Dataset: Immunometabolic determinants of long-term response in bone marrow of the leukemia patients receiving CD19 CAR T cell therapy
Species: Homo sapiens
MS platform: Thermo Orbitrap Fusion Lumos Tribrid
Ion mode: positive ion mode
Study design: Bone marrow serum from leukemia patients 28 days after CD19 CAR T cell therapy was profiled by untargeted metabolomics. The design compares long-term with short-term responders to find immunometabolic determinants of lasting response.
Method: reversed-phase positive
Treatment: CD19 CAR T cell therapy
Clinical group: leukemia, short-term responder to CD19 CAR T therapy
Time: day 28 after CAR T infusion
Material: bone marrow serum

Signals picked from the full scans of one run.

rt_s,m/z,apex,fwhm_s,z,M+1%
687,416.2285,9.2e5,14,-,-
687,348.2381,9.1e5,26,-,-
687,341.1575,9.0e5,10,-,-
688,455.2255,1.3e6,10,-,-
688,1000.2876,1.1e6,15,-,-
688,395.1676,1.1e6,15,-,-
688,712.4970,1.0e6,5,-,-
688,325.2009,1.0e6,10,-,-
688,875.6103,8.7e5,6,-,-
688,809.1635,1.2e6,5,-,-
688,741.7191,1.2e6,6,-,-
688,847.3871,9.8e5,5,-,-
688,858.9945,9.3e5,4,-,-
688,766.5366,9.3e5,28,-,-
688,718.5035,9.0e5,10,-,-
689,771.3396,1.7e6,6,-,-
689,753.5263,1.4e6,12,-,-
689,864.6028,1.2e6,4,-,-
689,421.3677,9.9e5,5,-,-
689,800.1574,9.6e5,5,-,-
689,800.3566,8.9e5,11,-,-
689,818.1693,1.2e6,2,-,-
689,771.5381,1.0e6,6,-,-
690,330.2277,1.4e6,31,-,-
690,314.1965,1.4e6,107,-,-
690,800.7586,1.1e6,7,-,-
690,750.6901,9.3e5,4,-,-
691,733.5142,1.7e6,9,-,-
691,771.1383,1.1e6,8,-,-
691,820.9713,1.0e6,8,-,-
691,112.0205,8.8e5,4,-,-
691,178.2899,4.1e6,8,-,-
691,217.1047,1.4e6,14,-,-
691,777.5400,1.3e6,8,-,-
691,800.5568,1.3e6,9,-,-
691,791.7528,1.2e6,10,-,-
691,740.5183,9.5e5,3,-,-
691,724.7098,8.9e5,6,-,-
692,249.1480,3.7e6,4,-,-
692,523.4359,2.3e6,3,-,-
692,341.3051,2.1e6,2,-,-
692,468.4413,2.1e6,4,-,-
692,423.3837,1.5e6,4,-,-
692,774.5404,1.4e6,19,-,-
692,431.3522,1.1e6,6,-,-
692,853.5941,9.5e5,7,-,-
692,715.5038,9.1e5,8,-,-
692,249.6472,2.2e6,4,-,-
692,791.9531,1.6e6,8,-,-
692,767.5339,1.6e6,3,-,-
692,753.7289,1.4e6,10,-,-
692,733.3150,1.3e6,6,-,-
692,741.9209,1.2e6,8,-,-
692,788.9503,1.1e6,20,-,-
692,745.1239,1.0e6,8,-,-
693,178.2860,1.3e6,6,-,-
693,753.9287,1.2e6,5,-,-
693,782.0418,1.1e6,7,-,-
693,689.4903,1.0e6,5,-,-
693,908.6265,9.5e5,7,-,-
693,803.1606,9.5e5,6,-,-
693,829.7755,9.0e5,5,-,-
693,762.7350,1.5e6,7,-,-
693,744.9239,1.2e6,8,-,-
693,686.4843,1.1e6,6,-,-
693,687.4818,9.7e5,3,-,-
694,765.5353,1.5e6,5,-,-
694,674.4814,1.5e6,4,-,-
694,743.5195,1.5e6,3,1,72
694,805.8180,1.3e6,4,-,-
694,715.7050,1.3e6,4,-,-
694,782.7473,1.2e6,9,-,-
694,782.9474,1.2e6,12,-,-
694,803.5605,1.2e6,6,-,-
694,645.4653,1.1e6,4,-,-
694,744.7228,1.1e6,5,-,-
694,728.5051,1.1e6,6,-,-
694,724.3093,1.0e6,9,-,-
694,803.3605,1.0e6,17,-,-
694,773.9424,1.0e6,9,-,-
694,812.3666,9.9e5,4,-,-
694,711.5001,9.2e5,7,-,-
694,752.8593,9.0e5,4,3,100
694,610.1843,1.4e6,5,1,61
694,783.1478,1.4e6,4,-,-
694,641.1904,1.2e6,5,-,-
694,811.9658,1.1e6,4,-,-
694,788.5505,1.1e6,8,-,-
694,623.4531,1.1e6,3,-,-
694,841.5839,9.3e5,4,-,-
695,581.2398,5.9e6,3,1,40
695,283.1079,4.6e6,3,-,-
695,178.2893,4.0e6,3,-,-
695,1169.5312,3.6e6,3,1,70
695,607.2530,2.8e6,3,-,-
695,1168.5233,2.4e6,3,-,-
695,285.1235,1.8e6,3,-,-
695,1167.5181,1.6e6,3,-,-
695,683.2158,1.3e6,4,-,-
695,829.9770,1.1e6,10,-,-
695,765.3359,1.1e6,4,-,-
695,812.1669,1.1e6,8,-,-
695,823.5710,1.1e6,12,-,-
695,821.5689,1.1e6,5,-,-
695,718.8355,1.0e6,10,-,-
695,998.2888,9.6e5,18,-,-
695,850.1898,9.5e5,7,-,-
695,926.6427,9.0e5,6,-,-
696,791.5529,2.1e6,4,-,-
696,603.2217,2.0e6,3,-,-
696,794.5562,2.0e6,9,-,-
696,642.1897,1.9e6,4,1,56
696,284.1155,1.8e6,2,-,-
696,774.1419,1.7e6,7,-,-
696,721.5061,1.5e6,3,-,-
696,774.3429,1.4e6,9,-,-
696,879.6092,1.1e6,8,-,-
696,706.4942,1.0e6,11,-,-
696,741.5149,9.4e5,8,-,-
696,601.4417,9.3e5,4,-,-
696,617.4751,6.2e6,3,1,44
696,578.4863,1.8e6,4,-,-
696,757.5235,1.2e6,2,1,47
697,281.2475,1.5e6,3,-,-
697,587.4284,1.4e6,2,-,-
697,830.5680,1.1e6,4,-,-
697,829.5746,9.1e5,10,-,-
698,566.4300,3.5e6,3,-,-
698,746.0851,1.8e6,3,2,103
699,359.3157,6.0e6,3,-,-
699,249.1479,4.8e6,6,-,-
699,249.6473,3.6e6,6,-,-
699,376.3422,3.3e6,3,-,-
699,190.9988,2.0e6,6,-,-
699,250.1455,1.9e6,7,2,34
699,267.2682,1.4e6,3,-,-
699,391.3572,1.1e6,7,-,-
699,508.2808,9.0e5,2,-,-
699,739.6062,4.6e6,3,1,41
699,521.4200,2.7e6,3,1,31
699,523.4355,1.5e6,6,-,-
699,505.4252,9.8e5,7,-,-
700,284.2949,4.4e6,3,1,21
700,618.4787,3.6e6,11,-,-
700,591.4600,2.2e6,4,1,44
700,543.4024,2.0e6,3,-,-
700,685.4359,9.1e5,4,-,-
701,355.0701,4.0e6,3,1,31
701,371.1012,3.8e6,3,1,26
701,615.4596,3.1e6,9,1,40
701,445.1203,1.8e6,2,-,-
701,223.0639,1.2e6,2,-,-
701,656.2263,4.1e6,3,1,67
701,736.1181,1.1e6,8,-,-
702,141.9833,5.8e6,22,-,-
702,747.2812,1.1e6,5,-,-
702,841.5841,1.0e6,3,1,81
702,794.3551,9.9e5,7,-,-
702,310.3107,9.3e5,3,-,-
702,560.4755,8.7e5,14,-,-
702,785.7503,1.3e6,10,-,-
702,794.7567,1.1e6,9,-,-
702,718.3073,9.9e5,11,-,-
703,575.4670,2.3e6,8,1,43
703,747.5276,1.7e6,8,-,-
703,689.4857,1.6e6,4,-,-
703,765.5361,1.2e6,7,-,-
703,785.5472,1.1e6,5,-,-
703,610.5042,1.1e6,8,-,-
703,797.5578,9.9e5,13,-,-
703,803.1606,8.7e5,6,-,-
703,122.0964,6.5e6,5,-,-
703,595.4935,2.5e6,12,-,-
703,745.5190,1.2e6,8,-,-
703,765.3363,1.1e6,10,-,-
703,730.8451,1.1e6,6,-,-
703,778.5360,8.7e5,19,-,-
704,718.5061,1.7e6,6,-,-
704,727.5126,1.1e6,6,-,-
704,767.5350,1.1e6,12,-,-
704,735.9180,9.1e5,11,-,-
704,815.3705,9.1e5,8,-,-
704,882.6154,9.0e5,5,-,-
705,768.5498,1.2e6,8,-,-
705,823.7760,1.0e6,6,-,-
705,727.3135,1.0e6,10,-,-
705,727.1121,9.8e5,8,-,-
705,776.9452,1.6e6,6,-,-
705,723.5054,1.3e6,7,-,-
705,776.5464,1.0e6,21,-,-
705,596.4958,9.6e5,11,-,-
706,612.5199,2.0e6,18,1,40
706,559.4721,1.5e6,16,-,-
706,569.4179,1.4e6,4,-,-
706,547.4355,1.4e6,4,-,-
706,640.5510,1.4e6,17,-,-
706,852.7936,9.4e5,6,-,-
706,577.4826,3.8e6,12,1,42
706,279.2318,1.9e6,5,-,-
706,111.5218,1.3e6,21,-,-
706,823.5725,1.2e6,8,-,-
706,820.5771,1.1e6,16,-,-
706,806.1638,1.1e6,18,-,-
706,744.9237,1.0e6,10,-,-
706,697.8929,9.4e5,7,-,-
706,799.5532,9.2e5,5,-,-
707,785.9508,9.9e5,7,-,-
707,797.3590,1.2e6,7,-,-
707,738.9215,1.2e6,12,-,-
707,747.7269,1.1e6,14,-,-
707,814.9696,1.1e6,13,-,-
707,435.3470,9.1e5,9,-,-
708,844.1878,1.1e6,10,-,-
708,756.3307,9.5e5,5,-,-
708,735.5151,9.5e5,3,-,-
709,762.5338,1.4e6,7,-,-
709,779.5442,1.4e6,19,-,-
710,122.0964,6.9e6,8,-,-
710,788.5526,1.1e6,17,-,-
711,747.9275,1.1e6,14,-,-
711,759.5336,9.9e5,11,-,-
711,178.2881,2.6e6,2,-,-
711,768.3407,1.0e6,10,-,-
712,748.5202,1.1e6,15,-,-
712,739.1217,1.0e6,7,-,-
712,759.3348,9.1e5,14,-,-
712,826.5773,9.6e5,5,-,-
714,122.0963,6.4e6,3,-,-
714,1194.8168,1.7e6,5,1,90
714,740.5207,1.1e6,14,-,-
714,700.8961,1.0e6,6,-,-
714,316.2120,1.3e6,63,-,-
714,300.1809,1.3e6,77,-,-
714,458.2751,1.3e6,18,-,-
714,750.5313,1.1e6,8,-,-
714,768.1406,8.9e5,3,-,-
715,217.1047,1.4e6,26,-,-
715,797.1578,1.0e6,14,-,-
715,181.1587,9.6e5,4,-,-
715,519.4022,3.0e6,4,1,44
715,302.1965,2.0e6,77,-,-
715,439.2307,1.3e6,5,-,-
715,542.4780,1.3e6,4,-,-
715,423.2520,9.0e5,4,-,-
716,473.3179,2.5e6,2,1,32
716,518.3756,1.6e6,2,-,-
716,397.1834,9.3e5,6,-,-
716,100.0111,5.9e6,9,-,-
716,344.2068,1.7e6,76,-,-
716,817.5718,1.0e6,3,-,-
716,400.2332,9.0e5,21,-,-
717,934.6397,1.8e6,4,-,-
718,122.0964,6.4e6,4,-,-
718,670.4399,1.3e6,5,1,48
718,817.7721,1.1e6,5,-,-
718,625.3820,9.4e5,5,-,-
718,733.5124,8.8e5,13,-,-
719,536.1656,1.4e6,5,-,-
719,545.4185,8.7e5,7,-,-
720,504.3599,4.9e6,3,1,29
720,178.2895,2.5e6,3,-,-
720,459.3024,2.4e6,3,1,43
720,476.3254,9.1e5,5,-,-
721,401.3417,1.5e6,3,-,-
721,733.1805,9.5e5,4,-,-
722,100.0119,4.3e6,2,-,-
722,178.2874,2.6e6,2,-,-
722,802.5669,9.1e5,6,1,53
723,534.3703,1.6e6,3,-,-
723,489.3130,1.5e6,3,-,-
723,126.1025,1.7e6,4,-,-
723,111.0917,1.3e6,3,-,-
723,112.0869,1.1e6,5,-,-
724,178.2897,1.9e6,2,-,-
725,281.2475,1.9e6,10,-,-
725,299.2584,1.7e6,5,-,-
725,642.5666,1.5e6,10,-,-
725,504.3170,9.6e5,36,-,-
726,560.4159,9.0e5,3,-,-
726,537.3401,8.9e5,3,-,-
728,614.5354,1.8e6,10,1,51
729,146.9803,5.5e6,33,-,-
730,510.4881,1.4e6,4,1,32
731,178.2903,1.7e6,2,-,-
731,111.0202,6.2e6,12,-,-
732,324.3262,2.7e6,3,-,-
732,112.0178,2.3e6,4,-,-
732,621.4979,9.3e5,11,-,-
732,607.3914,5.8e6,8,1,41
732,575.4669,1.7e6,4,1,47
732,597.4491,1.4e6,4,-,-
732,721.5066,1.4e6,7,-,-
732,495.2654,9.0e5,8,-,-
733,924.2697,2.1e6,8,1,93
733,178.2869,2.7e6,5,-,-
733,551.3285,2.0e6,7,1,31
734,926.6058,9.7e5,8,1,62
735,685.4356,5.4e6,8,1,52
735,850.2510,4.2e6,5,1,75
735,736.5431,3.2e6,8,1,51
735,706.4964,1.7e6,10,1,53
735,1370.9563,1.7e6,6,1,96
735,711.5211,1.5e6,7,-,-
735,1342.9261,9.3e5,5,1,100
735,730.2452,2.6e6,4,-,-
735,731.2462,2.1e6,3,1,70
735,355.0700,1.2e6,4,-,-
736,146.9803,4.7e6,4,-,-
736,178.2899,2.2e6,5,-,-
736,681.9963,1.0e6,4,-,-
736,703.5058,9.8e5,7,2,91
737,615.4561,1.8e6,4,2,73
737,659.4822,1.3e6,4,2,102
737,637.4686,1.3e6,4,2,92
737,593.4425,1.8e6,3,2,67
738,146.9803,5.6e6,12,1,5
738,112.0179,2.0e6,16,-,-
738,579.4981,1.0e6,8,1,45
738,571.4293,1.7e6,3,2,68
738,430.3803,1.7e6,6,1,39
738,429.3727,1.2e6,6,-,-
738,791.5563,1.0e6,2,-,-
739,549.4159,1.5e6,4,2,73
739,527.4029,1.2e6,3,2,39
740,140.0818,1.1e6,2,-,-
741,110.0712,1.1e6,3,-,-
741,111.0916,1.4e6,4,-,-
742,126.1025,1.8e6,4,-,-
746,178.2872,1.9e6,7,-,-
747,111.0916,1.3e6,5,-,-
750,146.9803,4.6e6,18,-,-
753,125.0902,2.3e6,2,-,-
754,282.2791,9.5e5,11,-,-
754,537.5354,7.1e6,10,1,41
754,122.0964,6.5e6,22,-,-
754,178.2884,2.6e6,3,-,-
754,582.5932,1.2e6,7,1,40
755,559.5172,1.3e6,10,1,48
755,444.2595,8.8e5,28,-,-
758,178.2905,2.0e6,4,-,-
758,390.2123,9.2e5,19,-,-
759,377.1666,1.3e6,44,-,-
759,266.1386,1.2e6,27,-,-
759,288.1808,9.2e5,28,-,-
759,355.1733,9.2e5,28,-,-
761,334.1861,1.4e6,25,-,-
761,579.4597,1.2e6,4,-,-
761,575.4650,1.1e6,4,1,37
762,169.0859,1.9e6,25,-,-
762,316.1756,1.0e6,33,-,-
762,183.1017,9.8e5,24,-,-
762,599.4650,9.5e5,15,-,-
762,591.4983,8.8e5,4,-,-
762,353.1572,1.8e6,23,-,-
762,613.4804,1.5e6,4,1,62
762,111.0804,9.0e5,26,-,-
762,285.0946,8.9e5,20,-,-
763,411.1993,1.4e6,25,-,-
763,397.1835,1.2e6,30,-,-
763,383.1678,1.0e6,22,-,-
763,139.0753,1.7e6,25,-,-
763,121.1011,1.4e6,32,-,-
764,123.0804,6.6e6,21,-,-
764,619.4909,6.6e6,5,1,36
764,124.0756,3.1e6,33,-,-
764,601.4804,1.8e6,6,1,33
764,378.2123,1.5e6,37,-,-
764,337.1625,1.1e6,30,-,-
764,591.4596,1.1e6,5,-,-
764,434.2386,1.0e6,10,-,-
764,178.2870,2.6e6,6,-,-
764,1294.3633,2.1e6,21,1,100
764,137.0960,1.5e6,37,-,-
764,1148.3247,1.2e6,16,1,51
764,383.2045,1.2e6,25,-,-
764,339.1415,1.1e6,23,-,-
764,445.1777,1.1e6,30,1,40
764,617.4754,1.1e6,8,-,-
764,453.2097,9.8e5,23,-,-
764,341.1949,8.9e5,26,-,-
765,290.1602,1.8e6,25,-,-
765,274.1650,1.5e6,28,-,-
765,392.2281,1.3e6,25,-,-
765,179.1067,1.1e6,24,-,-
765,269.1381,9.2e5,20,-,-
766,295.1156,1.4e6,25,-,-
767,455.2255,8.7e5,24,-,-
767,323.1467,1.7e6,37,-,-
768,395.2047,1.3e6,26,-,-
768,325.1627,1.1e6,22,-,-
768,1073.3084,1.0e6,20,-,-
768,178.2898,3.0e6,7,-,-
768,126.1025,1.8e6,7,-,-
768,112.0869,1.6e6,7,-,-
768,111.0917,1.4e6,3,-,-
768,110.0712,9.1e5,4,-,-
768,497.2726,9.1e5,24,-,-
769,146.9803,4.1e6,19,-,-
770,381.1885,1.7e6,37,-,-
770,311.1470,1.4e6,32,-,-
